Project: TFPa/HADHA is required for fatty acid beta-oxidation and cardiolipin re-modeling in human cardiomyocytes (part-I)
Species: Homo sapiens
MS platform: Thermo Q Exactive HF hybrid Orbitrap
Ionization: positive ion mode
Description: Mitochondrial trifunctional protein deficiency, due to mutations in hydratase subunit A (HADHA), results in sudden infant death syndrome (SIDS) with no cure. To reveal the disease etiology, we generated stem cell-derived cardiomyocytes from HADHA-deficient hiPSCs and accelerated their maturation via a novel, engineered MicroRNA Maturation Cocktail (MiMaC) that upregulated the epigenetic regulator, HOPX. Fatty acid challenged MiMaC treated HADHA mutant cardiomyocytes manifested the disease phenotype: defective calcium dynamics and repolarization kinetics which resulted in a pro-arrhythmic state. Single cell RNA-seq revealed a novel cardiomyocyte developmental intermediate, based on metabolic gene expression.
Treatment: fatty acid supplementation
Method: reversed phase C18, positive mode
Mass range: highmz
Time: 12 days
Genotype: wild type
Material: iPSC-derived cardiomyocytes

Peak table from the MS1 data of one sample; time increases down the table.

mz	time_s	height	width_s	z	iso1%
1590.408	558	1.7e5	6	1	67
1537.939	558	1.5e5	7	-	-
1659.872	558	1.4e5	7	1	127
1635.856	558	1.2e5	5	-	-
1586.930	558	1.2e5	7	1	62
1511.474	558	1.1e5	5	-	-
1637.874	558	1.0e5	7	-	-
1539.942	558	1.0e5	5	1	73
1591.904	558	1.0e5	4	1	51
1719.834	558	1.0e5	7	-	-
1615.898	558	9.7e4	5	1	93
1602.417	558	9.3e4	5	1	106
1631.898	558	9.0e4	2	2	101
1665.459	558	8.4e4	3	-	-
1557.421	558	8.3e4	5	2	116
1628.919	558	8.3e4	3	-	-
1686.896	558	7.9e4	8	-	-
1586.402	558	7.8e4	3	1	81
1572.928	558	7.2e4	4	2	186
1620.891	558	6.8e4	7	-	-
1605.377	558	5.8e4	3	-	-
1694.820	558	5.7e4	5	1	93
1567.410	558	5.7e4	5	-	-
1625.890	558	5.6e4	4	1	37
1692.815	558	5.5e4	5	-	-
1641.901	558	5.5e4	5	1	68
1662.376	558	5.4e4	4	2	207
1675.843	558	5.1e4	5	-	-
1644.381	558	5.0e4	2	2	149
1647.366	558	4.9e4	4	2	149
1582.913	558	4.9e4	5	-	-
1702.843	558	4.8e4	5	-	-
1660.372	558	4.8e4	5	-	-
1579.128	558	4.5e4	7	-	-
1640.876	558	4.5e4	5	-	-
1596.397	558	4.3e4	4	2	227
1617.381	558	4.0e4	2	2	234
1700.348	558	3.9e4	2	-	-
1729.847	558	3.9e4	4	-	-
1723.840	558	3.7e4	3	-	-
1689.349	558	3.7e4	5	-	-
1630.386	558	3.5e4	4	-	-
1581.425	559	6.9e4	2	1	58
1656.853	559	4.8e4	6	1	139
1599.405	559	4.4e4	4	2	169
1575.437	559	5.7e4	2	-	-
1611.933	559	5.2e4	7	-	-
1665.877	559	4.9e4	4	-	-
1678.848	559	4.4e4	5	1	121
1621.394	559	4.4e4	3	2	108
1689.875	559	3.8e4	2	-	-
1663.881	559	9.0e4	8	-	-
1534.982	559	8.2e4	3	-	-
1631.394	559	7.0e4	4	-	-
1585.937	559	5.9e4	4	-	-
1643.891	559	5.5e4	6	-	-
1674.872	559	5.5e4	3	-	-
1688.894	559	5.4e4	9	-	-
1691.827	559	5.4e4	4	-	-
1622.898	559	5.3e4	4	-	-
1538.431	559	4.7e4	5	-	-
1607.899	559	4.6e4	6	-	-
1441.994	559	4.2e4	5	-	-
1690.856	559	4.2e4	4	-	-
1634.389	559	3.9e4	3	-	-
1775.786	559	3.8e4	7	-	-
1609.901	559	3.8e4	6	1	68
1708.835	559	3.6e4	2	-	-
1572.422	559	3.5e4	5	-	-
1720.834	560	8.9e4	6	1	79
1629.938	560	7.5e4	13	-	-
1717.828	560	7.4e4	7	1	131
1542.450	560	7.3e4	3	-	-
1546.469	560	6.9e4	7	-	-
1685.892	560	5.1e4	9	-	-
1778.790	560	4.7e4	6	-	-
1681.860	560	4.6e4	3	-	-
1676.845	560	4.4e4	3	-	-
1587.942	560	4.1e4	4	-	-
1727.851	560	4.0e4	5	-	-
1629.387	560	3.6e4	5	-	-
1688.355	560	3.6e4	2	-	-
1645.903	560	5.1e4	3	-	-
1567.914	560	3.5e4	3	-	-
1661.374	560	6.6e4	4	-	-
1574.940	560	6.1e4	2	-	-
1535.480	560	5.5e4	3	-	-
1777.788	560	5.4e4	4	-	-
1690.352	560	5.0e4	4	1	68
1670.888	560	4.5e4	4	-	-
1627.920	560	4.4e4	3	-	-
1744.853	560	4.4e4	7	-	-
1684.872	560	4.2e4	4	-	-
1703.852	560	4.2e4	6	1	87
1439.994	560	4.2e4	4	-	-
1615.419	560	4.1e4	3	2	157
1746.855	560	4.0e4	8	-	-
1586.441	560	3.5e4	5	-	-
1687.898	561	6.0e4	9	-	-
1570.963	561	5.5e4	2	-	-
1606.914	561	4.2e4	2	-	-
1673.889	561	4.1e4	3	-	-
1645.409	561	3.6e4	1	-	-
1557.952	561	3.6e4	5	2	99
1745.856	561	3.9e4	11	-	-
1557.470	561	4.3e4	4	-	-
1616.916	562	5.6e4	3	-	-
1776.792	562	3.8e4	5	-	-
1461.981	562	3.6e4	5	1	68
1802.816	562	3.5e4	2	-	-
1521.053	565	3.2e5	6	1	81
1527.014	565	3.2e5	8	-	-
1548.997	565	2.0e5	5	1	48
1569.977	565	1.7e5	5	1	96
1627.938	565	6.8e4	6	-	-
1529.026	565	6.1e4	4	-	-
1524.069	565	4.0e4	3	1	34
1507.038	565	4.8e4	6	1	25
1571.986	566	7.5e4	5	1	33
1471.956	570	1.8e5	3	-	-
1445.941	570	3.8e4	7	-	-
1611.852	570	3.6e4	4	-	-
1552.902	571	5.8e4	6	1	115
1402.984	571	1.0e5	6	1	54
1547.069	571	7.5e4	5	1	81
1754.788	571	4.3e4	6	1	89
1752.784	571	4.2e4	4	-	-
1493.942	571	2.0e5	6	1	88
1472.959	571	2.0e5	4	-	-
1496.461	571	1.3e5	5	-	-
1419.007	571	1.0e5	6	1	84
1536.924	571	7.1e4	5	-	-
1484.962	571	6.5e4	5	-	-
1553.024	571	5.7e4	7	-	-
1551.900	571	5.6e4	5	-	-
1446.945	571	3.6e4	9	-	-
1525.428	572	4.0e4	3	-	-
1679.360	572	3.5e4	4	-	-
1507.952	572	1.4e5	5	-	-
1485.469	572	9.6e4	5	1	55
1485.969	572	6.9e4	5	1	61
1697.834	572	5.4e4	9	-	-
1554.910	572	5.1e4	6	-	-
1545.467	572	4.7e4	11	-	-
1494.446	572	4.0e4	3	-	-
1520.458	572	3.1e5	5	1	82
1497.468	572	1.1e5	5	-	-
1537.931	572	8.0e4	5	-	-
1517.451	572	7.0e4	6	1	106
1693.826	572	6.1e4	7	1	109
1607.396	572	5.5e4	4	2	113
1572.894	572	4.7e4	5	1	94
1583.935	572	4.4e4	9	-	-
1565.408	572	4.3e4	3	2	119
1595.387	572	4.1e4	4	2	126
1504.444	572	3.9e4	6	1	78
1549.434	573	1.8e5	5	1	76
1495.457	573	6.1e4	5	-	-
1535.916	573	5.8e4	4	-	-
1780.806	573	4.9e4	12	-	-
1536.419	573	4.7e4	3	1	119
1487.988	573	4.4e4	4	-	-
1642.896	573	4.2e4	4	-	-
1631.399	573	4.0e4	4	-	-
1629.858	573	3.9e4	2	-	-
1615.882	573	3.8e4	4	1	122
1557.425	573	3.6e4	4	2	124
1667.359	573	3.4e4	6	1	74
1577.914	573	3.7e5	7	1	108
1498.475	573	3.2e5	5	1	62
1549.926	573	1.5e5	4	1	65
1635.870	573	1.4e5	6	1	94
1491.958	573	1.4e5	5	1	75
1401.981	573	1.2e5	5	-	-
1508.459	573	1.1e5	6	2	232
1513.935	573	1.1e5	5	1	99
1423.963	573	9.4e4	8	1	104
1587.953	573	9.2e4	6	-	-
1720.848	573	7.2e4	11	-	-
1618.909	573	6.8e4	6	-	-
1541.114	573	6.7e4	4	1	72
1548.423	573	6.4e4	4	-	-
1650.384	573	6.1e4	7	1	106
1645.909	573	6.0e4	9	-	-
1620.400	573	5.9e4	8	2	161
1594.890	573	5.5e4	5	1	93
1559.440	573	5.5e4	4	2	114
1753.785	573	5.0e4	6	-	-
1526.437	573	4.9e4	3	-	-
1699.844	573	4.7e4	4	-	-
1455.221	573	4.7e4	5	-	-
1561.437	573	4.7e4	6	-	-
1472.252	573	4.5e4	3	-	-
1484.461	573	4.4e4	5	-	-
1555.918	573	4.4e4	7	-	-
1477.093	573	4.3e4	4	-	-
1542.452	573	4.3e4	4	-	-
1751.783	573	4.3e4	5	-	-
1677.854	573	4.3e4	6	1	129
1703.865	573	4.0e4	4	1	100
1648.887	573	3.9e4	5	1	143
1691.364	573	3.7e4	7	-	-
1667.840	573	3.6e4	3	-	-
1662.891	573	1.8e5	10	-	-
1591.424	573	9.8e4	7	2	148
1696.831	573	7.3e4	6	-	-
1506.455	573	6.9e4	7	2	140
1538.942	573	6.3e4	5	-	-
1622.407	573	5.6e4	7	2	116
1529.938	573	5.4e4	4	-	-
1590.415	573	5.2e4	6	-	-
1528.447	573	5.1e4	3	1	98
1588.426	573	5.0e4	4	2	178
1658.867	573	5.0e4	7	-	-
1666.877	573	4.4e4	5	-	-
1743.474	573	4.4e4	3	-	-
1584.916	573	4.2e4	4	1	75
1476.203	573	4.1e4	4	-	-
1555.130	573	4.0e4	3	1	101
1654.876	573	3.6e4	4	-	-
1646.380	573	3.5e4	3	-	-
1742.831	573	3.5e4	3	-	-
1511.987	574	3.2e5	6	-	-
1563.949	574	1.2e5	6	-	-
1581.926	574	1.0e5	7	-	-
1578.415	574	8.4e4	5	1	114
1593.903	574	8.4e4	4	1	47
1621.404	574	7.8e4	7	2	125
1571.890	574	7.7e4	4	-	-
1598.910	574	7.2e4	8	1	90
1589.944	574	5.8e4	2	-	-
1698.839	574	5.3e4	7	-	-
1574.438	574	5.2e4	5	-	-
1680.362	574	4.7e4	3	-	-
1208.330	574	4.6e4	4	-	-
1643.922	574	4.0e4	8	-	-
1662.382	574	3.7e4	7	-	-
1652.859	574	3.5e4	7	-	-
1511.483	574	3.8e5	5	1	52
1522.475	574	3.3e5	6	1	69
1533.466	574	3.2e5	6	2	103
1204.334	574	3.2e5	4	-	-
1562.444	574	1.6e5	5	-	-
1592.924	574	1.3e5	6	-	-
1530.457	574	9.0e4	5	1	78
1590.920	574	8.4e4	6	-	-
1593.433	574	8.4e4	6	1	46
1530.947	574	7.5e4	5	2	93
1722.849	574	7.3e4	10	1	69
1556.925	574	4.7e4	5	-	-
1635.413	574	4.6e4	6	-	-
1527.443	574	4.4e4	3	-	-
1630.399	574	4.4e4	3	-	-
1680.859	574	4.1e4	8	1	95
1551.920	574	3.8e4	2	-	-
1707.842	574	3.6e4	6	-	-
1705.863	575	5.0e4	5	-	-
1618.404	575	4.3e4	4	-	-
1625.914	575	4.2e4	4	1	114
1568.936	575	4.0e4	2	-	-
1206.333	575	1.5e5	4	1	55
1558.932	575	5.9e4	6	-	-
1573.440	575	3.5e4	4	-	-
1202.334	575	2.5e5	4	1	118
1532.964	575	2.2e5	6	-	-
1563.447	575	1.4e5	6	1	41
1561.940	575	1.3e5	7	1	145
1605.435	575	1.1e5	6	2	267
1606.426	575	6.3e4	3	-	-
1543.464	575	6.0e4	6	1	63
1560.934	575	5.7e4	7	-	-
1633.406	575	5.4e4	8	2	119
1581.428	575	5.3e4	6	1	69
1603.422	575	4.5e4	8	-	-
1746.852	575	4.3e4	6	-	-
1608.931	575	4.0e4	3	-	-
1644.914	575	3.8e4	2	-	-
1619.905	576	8.2e4	8	-	-
1593.931	576	6.0e4	6	-	-
1664.390	576	4.5e4	4	2	254
1652.391	576	4.4e4	7	-	-
1778.800	576	3.9e4	9	-	-
1639.387	576	3.5e4	7	-	-
1205.334	576	2.4e5	4	-	-
1534.977	576	2.2e5	6	2	114
1546.476	576	2.0e5	6	-	-
1592.426	576	1.1e5	7	-	-
1721.848	576	8.9e4	9	-	-
1588.958	576	8.8e4	8	-	-
1634.412	576	6.4e4	7	-	-
1574.948	576	6.2e4	5	2	189
1691.891	576	5.3e4	4	-	-
1596.940	576	4.4e4	4	-	-
1623.903	576	3.9e4	8	-	-
1567.129	576	3.7e4	5	1	115
1524.492	576	2.9e5	5	1	38
1603.931	576	2.4e5	9	1	145
1663.893	576	1.7e5	9	1	67
1661.887	576	1.2e5	10	-	-
1512.991	576	1.2e5	6	-	-
1531.046	576	1.1e5	5	-	-
1604.432	576	8.4e4	6	-	-
1607.939	576	7.7e4	6	-	-
1646.914	576	6.9e4	9	1	89
1613.961	576	6.7e4	4	1	70
1582.933	576	6.1e4	8	-	-
1617.440	576	5.8e4	5	-	-
1667.893	576	5.3e4	5	1	50
1542.960	576	5.2e4	7	-	-
1584.943	576	4.8e4	4	1	82
1676.397	576	4.6e4	6	1	105
1632.397	576	4.6e4	3	-	-
1671.917	576	4.4e4	6	-	-
1609.927	576	4.2e4	2	-	-
1581.144	576	4.1e4	6	1	88
1564.954	576	4.0e4	3	-	-
1692.371	576	4.0e4	5	-	-
1676.898	576	4.0e4	5	2	122
1630.422	576	3.6e4	3	1	85
1230.348	576	3.5e4	4	-	-
1539.954	576	9.7e4	7	-	-
1560.479	576	4.7e4	4	-	-
1663.389	576	4.4e4	4	-	-
1703.420	576	4.1e4	4	-	-
1614.948	576	3.9e4	2	1	66
1634.911	577	6.7e4	7	-	-
1593.914	577	6.7e4	2	-	-
1589.467	577	4.2e4	4	-	-
1595.932	577	4.1e4	5	-	-
1601.419	577	3.7e4	8	1	134
1550.009	577	3.1e5	6	-	-
1548.988	577	1.9e5	7	-	-
1552.018	577	1.4e5	6	-	-
1547.482	577	1.4e5	5	1	76
1537.503	577	1.1e5	4	1	37
1631.958	577	1.1e5	8	-	-
1617.926	577	8.0e4	8	1	108
1687.904	577	7.3e4	10	1	119
1538.006	577	7.2e4	4	-	-
1588.457	577	6.9e4	4	1	79
1690.913	577	6.4e4	8	-	-
1558.972	577	6.0e4	4	2	123
1780.460	577	5.8e4	3	1	97
1618.440	577	5.3e4	5	2	164
1779.804	577	5.0e4	13	-	-
1692.885	577	4.1e4	5	-	-
1672.918	577	4.0e4	5	1	98
1724.852	577	3.9e4	5	-	-
1729.431	577	3.9e4	6	-	-
1549.417	577	3.9e4	2	-	-
1763.828	577	3.5e4	4	1	81
1572.997	578	1.6e5	7	1	50
1702.411	578	3.5e4	4	-	-
1748.870	578	4.9e4	5	1	66
1754.448	578	4.5e4	4	1	102
1706.872	578	3.6e4	7	-	-
1551.013	578	2.6e5	6	-	-
1630.956	578	1.2e5	8	-	-
1689.915	578	7.5e4	7	-	-
1549.487	578	4.4e4	2	-	-
1624.923	578	3.8e4	6	1	106
1560.974	578	3.7e4	2	-	-
1632.952	579	5.2e4	7	-	-
1745.859	579	3.5e4	7	-	-
1571.993	579	1.7e5	7	-	-
1629.950	579	7.2e4	7	-	-
1747.871	579	4.7e4	6	-	-
1691.911	579	3.5e4	3	-	-
1781.805	579	4.2e4	5	-	-
1472.962	579	3.6e4	12	-	-
1451.995	591	2.6e5	7	1	90
1430.013	591	2.6e5	5	-	-
1447.039	591	2.5e5	5	1	82
1473.973	591	1.5e5	7	1	86
1495.957	591	1.3e5	7	1	83
1678.418	591	1.1e5	3	1	117
1403.998	591	1.0e5	6	1	89
1421.024	591	9.8e4	5	1	79
1425.979	591	9.6e4	6	1	87
1754.450	591	8.4e4	3	1	114
1652.403	591	5.6e4	3	1	118
1447.957	591	4.5e4	5	1	91
1553.915	591	3.8e4	6	1	123
1469.940	591	3.6e4	6	1	115
1780.465	591	2.2e5	4	-	-
1433.023	591	3.7e4	6	-	-
1480.021	592	3.1e5	6	-	-
1806.480	592	2.9e5	4	1	123
1499.987	592	2.7e5	6	1	87
1781.468	592	2.7e5	4	1	64
1431.016	592	2.3e5	5	1	49
1809.490	592	1.0e5	4	-	-
1638.892	592	4.0e4	7	-	-
1808.487	593	2.4e5	4	-	-
1521.973	593	2.2e5	7	-	-
1832.495	593	2.1e5	4	1	127
1704.433	593	2.1e5	3	1	120
1858.510	593	6.9e4	5	1	124
1582.938	593	4.1e4	7	-	-
1602.384	593	4.0e4	4	-	-
